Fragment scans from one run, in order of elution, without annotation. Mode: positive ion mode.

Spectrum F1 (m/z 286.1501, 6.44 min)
<pre>
peak_mz:70.0668, ab:100.0
peak_mz:84.0509, ab:17.9
peak_mz:86.0651, ab:26.8
peak_mz:88.0886, ab:26.8
peak_mz:102.0577, ab:17.9
peak_mz:104.1110, ab:17.9
peak_mz:106.1181, ab:17.9
peak_mz:116.0728, ab:17.9
peak_mz:122.0716, ab:17.9
peak_mz:127.0925, ab:17.9
peak_mz:130.0917, ab:17.9
peak_mz:139.0921, ab:17.9
peak_mz:175.1488, ab:17.9
peak_mz:189.0976, ab:17.9
</pre>

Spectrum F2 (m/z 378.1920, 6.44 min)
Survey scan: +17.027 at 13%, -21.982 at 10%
<pre>
peak_mz:44.0534, ab:9.7
peak_mz:54.9573, ab:9.7
peak_mz:63.0657, ab:9.7
peak_mz:69.0120, ab:9.7
peak_mz:84.0806, ab:19.4
peak_mz:88.0490, ab:9.7
peak_mz:94.0328, ab:19.4
peak_mz:110.0792, ab:19.4
peak_mz:130.0933, ab:9.7
peak_mz:134.0990, ab:29.2
peak_mz:145.9910, ab:19.4
peak_mz:179.1103, ab:38.9
peak_mz:223.1116, ab:100.0
peak_mz:258.0869, ab:29.2
</pre>

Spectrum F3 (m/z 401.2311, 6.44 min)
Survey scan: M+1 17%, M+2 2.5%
<pre>
peak_mz:70.0656, ab:24.0
peak_mz:112.0906, ab:11.0
peak_mz:115.0907, ab:14.7
peak_mz:116.0743, ab:29.3
peak_mz:130.0517, ab:9.3
peak_mz:140.0867, ab:11.1
peak_mz:255.1534, ab:11.5
peak_mz:258.1637, ab:9.1
peak_mz:268.1465, ab:5.8
peak_mz:286.1595, ab:20.4
peak_mz:304.1743, ab:28.1
peak_mz:342.1759, ab:4.4
peak_mz:383.2166, ab:6.9
peak_mz:401.2289, ab:100.0
</pre>

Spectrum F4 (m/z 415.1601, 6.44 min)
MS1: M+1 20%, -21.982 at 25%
<pre>
peak_mz:115.0892, ab:3.0
peak_mz:116.0774, ab:3.0
peak_mz:123.0564, ab:8.0
peak_mz:143.0413, ab:4.0
peak_mz:212.0713, ab:4.0
peak_mz:225.0913, ab:4.0
peak_mz:243.1072, ab:4.0
peak_mz:286.1618, ab:5.0
peak_mz:295.1126, ab:20.7
peak_mz:304.1718, ab:5.7
peak_mz:358.1351, ab:4.0
peak_mz:397.1434, ab:5.0
peak_mz:401.2317, ab:19.6
peak_mz:415.1555, ab:100.0
</pre>

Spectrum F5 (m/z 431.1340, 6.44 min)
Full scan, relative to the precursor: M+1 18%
<pre>
peak_mz:57.0576, ab:5.3
peak_mz:58.8905, ab:5.3
peak_mz:90.0222, ab:5.3
peak_mz:101.0282, ab:5.3
peak_mz:116.0728, ab:5.3
peak_mz:143.0144, ab:5.3
peak_mz:147.0815, ab:5.3
peak_mz:161.9417, ab:5.3
peak_mz:177.0978, ab:5.3
peak_mz:185.0762, ab:5.3
peak_mz:226.0960, ab:10.6
peak_mz:295.1151, ab:21.1
peak_mz:415.1670, ab:21.1
peak_mz:431.1329, ab:100.0
</pre>

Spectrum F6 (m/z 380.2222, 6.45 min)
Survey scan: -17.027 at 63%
<pre>
peak_mz:51.0646, ab:25.0
peak_mz:81.0871, ab:25.0
peak_mz:84.0471, ab:25.0
peak_mz:86.0990, ab:100.0
peak_mz:92.0969, ab:25.0
peak_mz:104.1082, ab:25.0
peak_mz:104.8552, ab:25.0
peak_mz:113.0002, ab:25.0
peak_mz:115.0320, ab:25.0
peak_mz:117.0972, ab:25.0
peak_mz:127.8288, ab:25.0
peak_mz:133.0904, ab:25.0
peak_mz:175.1228, ab:50.0
peak_mz:220.0011, ab:50.0
</pre>

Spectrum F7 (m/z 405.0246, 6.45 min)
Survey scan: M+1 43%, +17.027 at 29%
<pre>
peak_mz:45.9978, ab:18.3
peak_mz:70.0680, ab:100.0
peak_mz:97.0286, ab:91.3
peak_mz:136.0657, ab:54.8
peak_mz:145.8689, ab:18.3
peak_mz:159.0611, ab:18.3
peak_mz:162.0241, ab:36.5
peak_mz:169.0777, ab:18.3
peak_mz:173.0110, ab:18.3
peak_mz:179.0539, ab:36.5
peak_mz:227.1095, ab:73.0
peak_mz:233.0720, ab:54.8
peak_mz:308.1063, ab:36.5
peak_mz:361.1790, ab:36.5
</pre>

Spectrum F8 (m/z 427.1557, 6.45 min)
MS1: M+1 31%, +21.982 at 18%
<pre>
peak_mz:61.0157, ab:9.4
peak_mz:68.0464, ab:9.4
peak_mz:70.0668, ab:18.8
peak_mz:84.0458, ab:28.2
peak_mz:86.1016, ab:9.4
peak_mz:97.0328, ab:28.2
peak_mz:130.0517, ab:68.6
peak_mz:136.0640, ab:100.0
peak_mz:139.0673, ab:9.4
peak_mz:145.0333, ab:9.4
peak_mz:160.9508, ab:9.4
peak_mz:163.0454, ab:18.8
peak_mz:250.1076, ab:69.5
peak_mz:298.1020, ab:28.2
</pre>

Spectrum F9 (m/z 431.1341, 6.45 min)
<pre>
peak_mz:55.9726, ab:5.0
peak_mz:70.0703, ab:5.0
peak_mz:115.0199, ab:5.0
peak_mz:130.0517, ab:10.0
peak_mz:137.9079, ab:5.0
peak_mz:141.0932, ab:5.0
peak_mz:147.0833, ab:5.0
peak_mz:154.9196, ab:5.0
peak_mz:156.0833, ab:10.0
peak_mz:172.0603, ab:5.0
peak_mz:210.9595, ab:5.0
peak_mz:230.0672, ab:5.0
peak_mz:250.1076, ab:5.0
peak_mz:431.1303, ab:100.0
</pre>

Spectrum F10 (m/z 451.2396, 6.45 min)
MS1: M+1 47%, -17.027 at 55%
<pre>
peak_mz:46.0674, ab:66.7
peak_mz:70.0715, ab:33.3
peak_mz:85.8879, ab:33.3
peak_mz:100.0798, ab:33.3
peak_mz:102.0521, ab:33.3
peak_mz:112.0728, ab:33.3
peak_mz:121.1433, ab:33.3
peak_mz:126.0270, ab:33.3
peak_mz:184.0473, ab:66.7
peak_mz:188.1808, ab:100.0
peak_mz:331.1886, ab:100.0
peak_mz:346.0527, ab:66.7
peak_mz:389.2350, ab:66.7
peak_mz:431.1449, ab:100.0
</pre>

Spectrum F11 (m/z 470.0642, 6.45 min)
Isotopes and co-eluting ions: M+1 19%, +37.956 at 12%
<pre>
peak_mz:55.9053, ab:6.6
peak_mz:70.0645, ab:6.6
peak_mz:97.0231, ab:6.6
peak_mz:116.0759, ab:6.6
peak_mz:136.0640, ab:100.0
peak_mz:149.8110, ab:6.6
peak_mz:150.8258, ab:13.2
peak_mz:157.9941, ab:6.6
peak_mz:169.0960, ab:6.6
peak_mz:178.0399, ab:6.6
peak_mz:196.1760, ab:6.6
peak_mz:209.0452, ab:6.6
peak_mz:213.0836, ab:6.6
peak_mz:348.0818, ab:19.8
</pre>

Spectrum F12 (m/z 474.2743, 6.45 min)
<pre>
peak_mz:70.9578, ab:20.0
peak_mz:72.0785, ab:20.0
peak_mz:74.0619, ab:40.0
peak_mz:80.0012, ab:20.0
peak_mz:86.0469, ab:20.0
peak_mz:119.0534, ab:20.0
peak_mz:121.1433, ab:20.0
peak_mz:129.1031, ab:100.0
peak_mz:136.0706, ab:40.0
peak_mz:147.0765, ab:20.0
peak_mz:230.1589, ab:40.0
peak_mz:323.1812, ab:40.0
peak_mz:327.1421, ab:40.0
peak_mz:391.3451, ab:40.0
</pre>

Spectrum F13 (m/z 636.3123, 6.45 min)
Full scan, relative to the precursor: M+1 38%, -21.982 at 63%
<pre>
peak_mz:129.1047, ab:50.0
peak_mz:147.0799, ab:50.0
peak_mz:165.9781, ab:50.0
peak_mz:190.2241, ab:50.0
peak_mz:204.0905, ab:50.0
peak_mz:209.1508, ab:50.0
peak_mz:226.1300, ab:50.0
peak_mz:230.9634, ab:50.0
peak_mz:241.1130, ab:50.0
peak_mz:273.0779, ab:50.0
peak_mz:279.1494, ab:50.0
peak_mz:323.8308, ab:50.0
peak_mz:474.2877, ab:100.0
peak_mz:598.7328, ab:100.0
</pre>

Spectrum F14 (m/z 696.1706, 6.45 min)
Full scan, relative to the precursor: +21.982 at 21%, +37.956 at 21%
<pre>
peak_mz:77.0041, ab:10.2
peak_mz:124.9360, ab:10.2
peak_mz:152.1161, ab:10.2
peak_mz:184.8011, ab:10.2
peak_mz:192.0427, ab:10.2
peak_mz:218.8956, ab:10.2
peak_mz:348.0765, ab:30.6
peak_mz:389.0576, ab:20.4
peak_mz:412.9909, ab:20.4
peak_mz:541.0819, ab:20.4
peak_mz:544.0904, ab:40.8
peak_mz:636.1572, ab:20.4
peak_mz:636.3167, ab:65.0
peak_mz:679.1440, ab:100.0
</pre>

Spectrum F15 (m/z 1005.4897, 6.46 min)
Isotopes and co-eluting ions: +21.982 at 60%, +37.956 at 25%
<pre>
peak_mz:46.9568, ab:17.9
peak_mz:92.9282, ab:17.9
peak_mz:158.0807, ab:17.9
peak_mz:207.8298, ab:17.9
peak_mz:230.2186, ab:17.9
peak_mz:256.1468, ab:17.9
peak_mz:557.2819, ab:35.9
peak_mz:628.3370, ab:35.9
peak_mz:696.3889, ab:35.9
peak_mz:698.0995, ab:35.9
peak_mz:729.3885, ab:35.9
peak_mz:775.4188, ab:35.9
peak_mz:873.4189, ab:35.9
peak_mz:1005.5017, ab:100.0
</pre>

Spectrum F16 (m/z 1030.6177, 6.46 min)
<pre>
peak_mz:166.0976, ab:6.9
peak_mz:169.0174, ab:6.9
peak_mz:180.0011, ab:6.9
peak_mz:221.0216, ab:6.9
peak_mz:327.1320, ab:6.9
peak_mz:390.8865, ab:6.9
peak_mz:451.2134, ab:6.9
peak_mz:457.8891, ab:6.9
peak_mz:458.3794, ab:6.9
peak_mz:472.7280, ab:6.9
peak_mz:1005.4393, ab:13.8
peak_mz:1005.6221, ab:13.8
peak_mz:1005.8761, ab:13.8
peak_mz:1030.6259, ab:100.0
</pre>

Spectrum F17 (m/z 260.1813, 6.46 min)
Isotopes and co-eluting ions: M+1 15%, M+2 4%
<pre>
peak_mz:46.0664, ab:10.3
peak_mz:70.0668, ab:100.0
peak_mz:71.0596, ab:10.3
peak_mz:88.0913, ab:13.7
peak_mz:98.9792, ab:22.8
peak_mz:104.1153, ab:13.7
peak_mz:114.0663, ab:10.3
peak_mz:115.0908, ab:29.8
peak_mz:116.0729, ab:17.1
peak_mz:156.0727, ab:10.3
peak_mz:172.1119, ab:28.8
peak_mz:173.0997, ab:25.4
peak_mz:186.0911, ab:10.3
peak_mz:203.1520, ab:10.3
</pre>

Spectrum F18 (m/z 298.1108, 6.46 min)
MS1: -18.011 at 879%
<pre>
peak_mz:40.9624, ab:40.0
peak_mz:59.0503, ab:20.0
peak_mz:61.0146, ab:60.0
peak_mz:70.0668, ab:40.0
peak_mz:82.9056, ab:20.0
peak_mz:87.0326, ab:20.0
peak_mz:98.9722, ab:20.0
peak_mz:104.1067, ab:40.0
peak_mz:116.0698, ab:40.0
peak_mz:136.0657, ab:100.0
peak_mz:169.0686, ab:40.0
peak_mz:193.1115, ab:40.0
peak_mz:231.0018, ab:40.0
peak_mz:239.1225, ab:40.0
</pre>

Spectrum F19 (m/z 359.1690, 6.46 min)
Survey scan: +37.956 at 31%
<pre>
peak_mz:68.0511, ab:13.2
peak_mz:70.0680, ab:13.2
peak_mz:86.0599, ab:52.8
peak_mz:102.0535, ab:13.2
peak_mz:114.0528, ab:13.2
peak_mz:122.0747, ab:26.4
peak_mz:131.9805, ab:13.2
peak_mz:134.0340, ab:13.2
peak_mz:143.0884, ab:100.0
peak_mz:171.0828, ab:26.4
peak_mz:184.0797, ab:39.6
peak_mz:189.0957, ab:26.4
peak_mz:221.0989, ab:26.4
peak_mz:222.0968, ab:26.4
</pre>

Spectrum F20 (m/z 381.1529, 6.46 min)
<pre>
peak_mz:51.9826, ab:15.0
peak_mz:70.0656, ab:30.0
peak_mz:75.9447, ab:15.0
peak_mz:86.0990, ab:30.0
peak_mz:110.0704, ab:15.0
peak_mz:114.0423, ab:15.0
peak_mz:135.8264, ab:15.0
peak_mz:136.0460, ab:15.0
peak_mz:143.0867, ab:15.0
peak_mz:147.8889, ab:15.0
peak_mz:157.0874, ab:15.0
peak_mz:163.0813, ab:30.0
peak_mz:324.1318, ab:30.0
peak_mz:381.1535, ab:100.0
</pre>

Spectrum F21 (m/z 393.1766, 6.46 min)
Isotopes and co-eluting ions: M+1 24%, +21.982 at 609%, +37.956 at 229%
<pre>
peak_mz:84.0458, ab:29.1
peak_mz:86.1029, ab:11.6
peak_mz:87.0575, ab:11.6
peak_mz:110.0247, ab:11.6
peak_mz:126.0585, ab:99.2
peak_mz:131.0505, ab:11.6
peak_mz:138.0565, ab:17.4
peak_mz:156.0359, ab:17.4
peak_mz:173.0627, ab:100.0
peak_mz:190.0943, ab:11.6
peak_mz:204.0945, ab:11.6
peak_mz:226.1194, ab:11.6
peak_mz:238.0892, ab:11.6
peak_mz:352.0523, ab:11.6
</pre>

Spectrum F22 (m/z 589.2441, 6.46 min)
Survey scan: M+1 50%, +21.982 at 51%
<pre>
peak_mz:52.9752, ab:25.0
peak_mz:65.8924, ab:25.0
peak_mz:117.0667, ab:25.0
peak_mz:124.1017, ab:25.0
peak_mz:155.0858, ab:25.0
peak_mz:168.0705, ab:25.0
peak_mz:173.0683, ab:25.0
peak_mz:180.0973, ab:100.0
peak_mz:190.8779, ab:25.0
peak_mz:222.0131, ab:25.0
peak_mz:386.2076, ab:50.0
peak_mz:509.1133, ab:75.0
peak_mz:527.1098, ab:100.0
peak_mz:557.7034, ab:50.0
</pre>

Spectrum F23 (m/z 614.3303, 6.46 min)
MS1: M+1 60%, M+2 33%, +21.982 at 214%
<pre>
peak_mz:70.9613, ab:25.0
peak_mz:97.0272, ab:25.0
peak_mz:155.0806, ab:25.0
peak_mz:169.0649, ab:25.0
peak_mz:213.1370, ab:100.0
peak_mz:232.0497, ab:50.0
peak_mz:310.1894, ab:50.0
peak_mz:355.0807, ab:50.0
peak_mz:356.0903, ab:50.0
peak_mz:411.2449, ab:100.0
peak_mz:468.2713, ab:50.0
peak_mz:485.1347, ab:100.0
peak_mz:509.1197, ab:50.0
peak_mz:614.3283, ab:100.0
</pre>

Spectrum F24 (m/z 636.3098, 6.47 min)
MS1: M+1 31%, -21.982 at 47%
<pre>
peak_mz:53.8988, ab:3.0
peak_mz:180.0746, ab:3.0
peak_mz:201.1259, ab:3.0
peak_mz:206.1899, ab:3.0
peak_mz:212.9237, ab:3.0
peak_mz:229.1239, ab:3.0
peak_mz:235.2181, ab:3.0
peak_mz:245.8078, ab:3.0
peak_mz:312.1205, ab:3.0
peak_mz:327.2133, ab:3.0
peak_mz:330.0667, ab:3.0
peak_mz:415.1357, ab:6.0
peak_mz:614.3248, ab:9.0
peak_mz:636.3132, ab:100.0
</pre>

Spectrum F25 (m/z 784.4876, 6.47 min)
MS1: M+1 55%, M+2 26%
<pre>
peak_mz:83.9930, ab:4.0
peak_mz:150.8552, ab:4.0
peak_mz:154.1649, ab:7.9
peak_mz:178.0193, ab:4.0
peak_mz:240.1189, ab:4.0
peak_mz:298.1456, ab:4.0
peak_mz:341.7083, ab:4.0
peak_mz:346.8793, ab:7.9
peak_mz:357.0165, ab:4.0
peak_mz:454.2246, ab:4.0
peak_mz:470.2775, ab:4.0
peak_mz:619.3231, ab:7.9
peak_mz:636.3061, ab:19.8
peak_mz:784.4774, ab:100.0
</pre>

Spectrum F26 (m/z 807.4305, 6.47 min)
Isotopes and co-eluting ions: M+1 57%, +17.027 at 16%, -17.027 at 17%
<pre>
peak_mz:155.1716, ab:2.7
peak_mz:160.0979, ab:2.7
peak_mz:187.1835, ab:2.7
peak_mz:195.2480, ab:2.7
peak_mz:199.2211, ab:2.7
peak_mz:206.2565, ab:2.7
peak_mz:237.0213, ab:2.7
peak_mz:238.8575, ab:2.7
peak_mz:247.1603, ab:2.7
peak_mz:359.1706, ab:5.4
peak_mz:411.4501, ab:5.4
peak_mz:557.2886, ab:10.9
peak_mz:784.4892, ab:19.8
peak_mz:807.4338, ab:100.0
</pre>

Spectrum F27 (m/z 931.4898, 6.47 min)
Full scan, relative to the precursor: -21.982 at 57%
<pre>
peak_mz:108.1035, ab:7.2
peak_mz:136.9162, ab:3.6
peak_mz:150.8327, ab:3.6
peak_mz:177.0381, ab:3.6
peak_mz:195.1714, ab:3.6
peak_mz:217.8199, ab:3.6
peak_mz:246.1384, ab:3.6
peak_mz:284.0927, ab:3.6
peak_mz:300.1242, ab:3.6
peak_mz:315.6936, ab:3.6
peak_mz:323.8106, ab:3.6
peak_mz:675.1213, ab:7.2
peak_mz:807.4338, ab:34.2
peak_mz:931.4831, ab:100.0
</pre>

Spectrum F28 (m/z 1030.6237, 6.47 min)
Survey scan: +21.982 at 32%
<pre>
peak_mz:107.9355, ab:9.7
peak_mz:125.0554, ab:9.7
peak_mz:180.9092, ab:9.7
peak_mz:220.9568, ab:9.7
peak_mz:254.8372, ab:9.7
peak_mz:264.9207, ab:9.7
peak_mz:273.7982, ab:9.7
peak_mz:278.6917, ab:9.7
peak_mz:295.2987, ab:9.7
peak_mz:333.9385, ab:9.7
peak_mz:547.6464, ab:19.4
peak_mz:931.5003, ab:53.4
peak_mz:960.5951, ab:19.4
peak_mz:1030.6213, ab:100.0
</pre>

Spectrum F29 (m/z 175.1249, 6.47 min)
<pre>
peak_mz:43.0314, ab:4.2
peak_mz:58.9963, ab:2.8
peak_mz:60.0567, ab:10.1
peak_mz:70.0679, ab:100.0
peak_mz:72.0880, ab:2.8
peak_mz:74.0256, ab:4.2
peak_mz:84.0844, ab:4.2
peak_mz:97.0770, ab:2.8
peak_mz:98.0668, ab:2.8
peak_mz:101.0225, ab:4.2
peak_mz:116.0728, ab:7.0
peak_mz:130.1045, ab:5.6
peak_mz:147.0304, ab:2.8
</pre>

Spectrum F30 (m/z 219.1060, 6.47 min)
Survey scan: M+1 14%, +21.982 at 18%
<pre>
peak_mz:44.0506, ab:32.7
peak_mz:53.0570, ab:3.0
peak_mz:56.0483, ab:6.0
peak_mz:67.9525, ab:3.0
peak_mz:70.0668, ab:15.0
peak_mz:71.0489, ab:3.0
peak_mz:73.0134, ab:3.0
peak_mz:84.0470, ab:100.0
peak_mz:90.0595, ab:6.0
peak_mz:98.9763, ab:9.0
peak_mz:102.0620, ab:25.8
peak_mz:130.0581, ab:9.0
peak_mz:148.0649, ab:6.0
peak_mz:156.0674, ab:6.0
</pre>

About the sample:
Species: Homo sapiens
Mass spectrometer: ABI Sciex 6600 TripleTOF
Material: breast cancer cells
Strain: MCF-7
Genotype: wild type
Sample: chromatography: Reversed phase; ACQUITY UPLC BEH Amide (100 x 2.1mm,1.7um)
Project: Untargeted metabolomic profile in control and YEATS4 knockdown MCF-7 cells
